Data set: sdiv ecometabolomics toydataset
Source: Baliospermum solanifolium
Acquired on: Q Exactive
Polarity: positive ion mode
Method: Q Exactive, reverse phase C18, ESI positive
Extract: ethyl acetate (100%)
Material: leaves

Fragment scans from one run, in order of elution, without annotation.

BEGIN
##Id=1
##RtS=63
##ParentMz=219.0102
M/Z       Int.
61.0116   16
140.9961  6
159.0067  100
200.9995  11
219.0099  42
END

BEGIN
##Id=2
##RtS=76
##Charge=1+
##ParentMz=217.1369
M/Z       Int.
61.0115   19
139.0004  11
157.0110  100
END

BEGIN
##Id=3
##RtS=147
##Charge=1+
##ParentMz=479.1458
M/Z       Int.
129.1649  2
165.0887  4
303.0618  4
319.0580  3
346.9190  2
349.0827  6
392.1021  15
447.1434  16
461.1500  3
479.1488  100
END

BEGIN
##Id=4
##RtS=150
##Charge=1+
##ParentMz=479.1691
M/Z       Int.
79.0992   3
165.0885  18
319.0572  22
407.0095  6
407.0552  9
407.1057  4
447.1418  37
461.1575  15
479.1693  100
END

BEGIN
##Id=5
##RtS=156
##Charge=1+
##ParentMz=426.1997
M/Z       Int.
147.0447  20
149.0236  100
150.0270  44
167.0340  33
269.0822  18
270.0846  33
306.1416  13
390.1772  12
408.1887  54
426.1999  17
END

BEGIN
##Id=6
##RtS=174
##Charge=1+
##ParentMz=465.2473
M/Z       Int.
157.1007  8
161.0575  37
245.1151  25
249.1102  36
257.0443  10
333.1670  10
345.1693  8
377.1941  13
462.6680  7
465.2455  100
END

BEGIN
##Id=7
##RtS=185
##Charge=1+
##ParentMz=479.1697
M/Z       Int.
59.0730   4
149.0576  25
193.2271  5
204.1103  6
303.0625  31
361.1058  5
403.1125  7
407.0544  7
447.1422  100
479.1638  97
END

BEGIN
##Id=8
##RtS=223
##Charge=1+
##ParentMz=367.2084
M/Z       Int.
95.0111   5
139.8775  3
149.0229  7
179.0166  4
207.0988  100
221.1149  9
269.0781  4
279.1206  6
333.2029  30
367.2074  75
END

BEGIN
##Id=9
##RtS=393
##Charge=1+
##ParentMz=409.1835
M/Z       Int.
55.0550   7
57.0708   56
59.9912   19
89.0424   4
91.9440   3
116.0531  71
172.1153  100
204.0871  18
END

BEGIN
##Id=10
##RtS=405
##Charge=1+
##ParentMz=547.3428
M/Z       Int.
66.0645   6
80.9042   4
115.9840  6
246.2824  6
257.8739  5
407.1184  11
407.1651  7
468.3580  10
527.5360  5
547.3419  100
END
